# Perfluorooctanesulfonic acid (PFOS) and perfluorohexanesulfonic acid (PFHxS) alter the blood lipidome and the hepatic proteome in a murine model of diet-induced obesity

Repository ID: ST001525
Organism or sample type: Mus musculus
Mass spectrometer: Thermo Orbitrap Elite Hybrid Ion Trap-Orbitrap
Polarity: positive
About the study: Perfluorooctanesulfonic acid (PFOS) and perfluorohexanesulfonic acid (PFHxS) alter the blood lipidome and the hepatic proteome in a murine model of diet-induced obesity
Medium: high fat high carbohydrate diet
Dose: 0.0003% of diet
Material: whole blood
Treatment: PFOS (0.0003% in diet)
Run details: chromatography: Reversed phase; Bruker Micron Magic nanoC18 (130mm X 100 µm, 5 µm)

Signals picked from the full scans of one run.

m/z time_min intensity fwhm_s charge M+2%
649.124 2.30 6.1e6 13 1 34
575.106 2.30 4.0e6 17 1 36
1019.217 2.30 2.5e6 13 1 87
625.284 2.30 2.1e6 13 - -
669.309 2.30 2.0e6 13 1 -
581.257 2.30 1.9e6 17 1 -
713.335 2.30 1.5e6 10 - -
537.231 2.30 1.0e6 14 - -
723.143 2.30 9.8e5 10 1 50
589.121 2.30 9.5e5 10 1 -
501.087 2.30 8.9e5 14 - -
873.178 2.30 6.9e5 10 - -
629.315 2.30 6.0e5 10 - -
585.288 2.30 5.5e5 14 - -
541.262 2.30 5.4e5 14 - -
801.387 2.30 5.0e5 10 - -
619.312 2.30 4.5e5 14 - -
497.236 2.30 4.1e5 14 - -
633.370 2.30 3.2e5 10 - -
515.102 2.35 2.1e6 14 1 26
409.175 2.42 4.3e5 28 - -
414.216 2.42 3.5e5 19 - -
445.193 2.42 1.5e5 12 - -
409.183 2.48 7.4e4 16 - -
459.280 2.48 7.4e4 12 - -
365.157 2.48 6.7e4 21 - -
415.254 2.48 5.8e4 12 - -
412.189 2.48 5.2e4 16 - -
365.105 2.55 6.0e5 38 1 -
382.188 2.55 5.2e4 21 2 -
360.175 2.55 5.1e4 17 - -
389.178 2.62 8.6e4 30 1 -
393.083 2.76 5.6e4 35 1 13
393.298 2.91 7.7e4 27 1 -
850.250 2.99 5.4e4 17 1 53
519.139 3.20 6.4e4 1286 1 22
815.214 3.20 5.7e4 38 1 -
1037.270 3.20 4.8e4 35 1 85
817.212 3.32 3.3e4 38 - -
850.251 5.33 6.2e4 32 1 54
536.165 6.00 4.1e4 232 - -
850.251 6.93 3.0e4 61 - -
446.119 13.01 4.3e4 1181 1 -
447.117 13.01 3.0e4 1110 - -
462.147 14.95 3.3e4 701 - -
389.178 17.33 5.0e4 12 1 1
433.204 18.41 2.0e5 13 1 2
411.223 18.41 4.1e4 13 1 3
393.210 18.60 9.2e4 12 1 2
388.254 18.60 3.4e4 12 1 -
371.227 18.60 3.1e4 10 1 -
433.204 19.07 3.7e4 12 1 -
472.275 19.34 9.7e4 16 1 3
477.231 19.38 4.0e5 16 1 3
455.249 19.38 1.1e5 13 1 3
437.236 19.52 1.4e5 11 1 2
432.280 19.52 8.0e4 11 1 2
415.254 19.52 5.3e4 11 1 3
477.231 20.00 6.7e4 16 1 3
521.257 20.17 7.4e5 15 1 4
516.302 20.17 3.0e5 17 1 3
499.275 20.17 2.5e5 15 1 4
481.262 20.31 2.2e5 15 1 2
476.307 20.31 1.8e5 15 1 2
459.280 20.31 9.2e4 15 1 3
521.257 20.82 1.1e5 16 1 3
499.275 20.82 4.3e4 16 1 3
516.302 20.82 4.1e4 15 1 4
565.283 20.92 1.3e6 14 1 6
560.328 20.92 7.5e5 14 1 5
543.301 20.92 6.0e5 14 1 5
536.165 20.92 6.7e4 949 1 22
520.333 21.05 2.9e5 12 1 4
525.288 21.05 2.9e5 12 1 4
503.306 21.05 1.5e5 12 1 4
560.328 21.48 6.4e4 18 1 5
609.309 21.54 1.2e6 14 1 7
604.354 21.54 1.1e6 17 1 6
587.328 21.54 7.5e5 14 1 6
565.283 21.54 1.3e5 17 1 4
543.301 21.54 7.2e4 17 1 3
564.359 21.68 4.0e5 14 1 4
569.314 21.68 3.1e5 14 1 5
547.333 21.68 1.8e5 14 1 4
648.381 22.14 1.3e6 18 1 7
653.335 22.14 1.1e6 18 1 7
631.354 22.14 6.6e5 18 1 6
609.309 22.14 1.3e5 18 1 5
604.354 22.14 1.2e5 18 1 4
521.257 22.14 1.0e5 18 1 4
587.327 22.14 8.8e4 18 1 4
565.283 22.14 8.2e4 18 1 3
477.231 22.14 5.5e4 14 1 -
499.275 22.14 4.3e4 18 1 -
543.301 22.14 3.7e4 18 - -
608.385 22.20 3.5e5 17 1 5
613.340 22.20 2.0e5 17 1 5
591.359 22.20 1.4e5 17 1 5
692.407 22.63 7.2e5 16 1 8
697.361 22.63 5.1e5 13 1 8
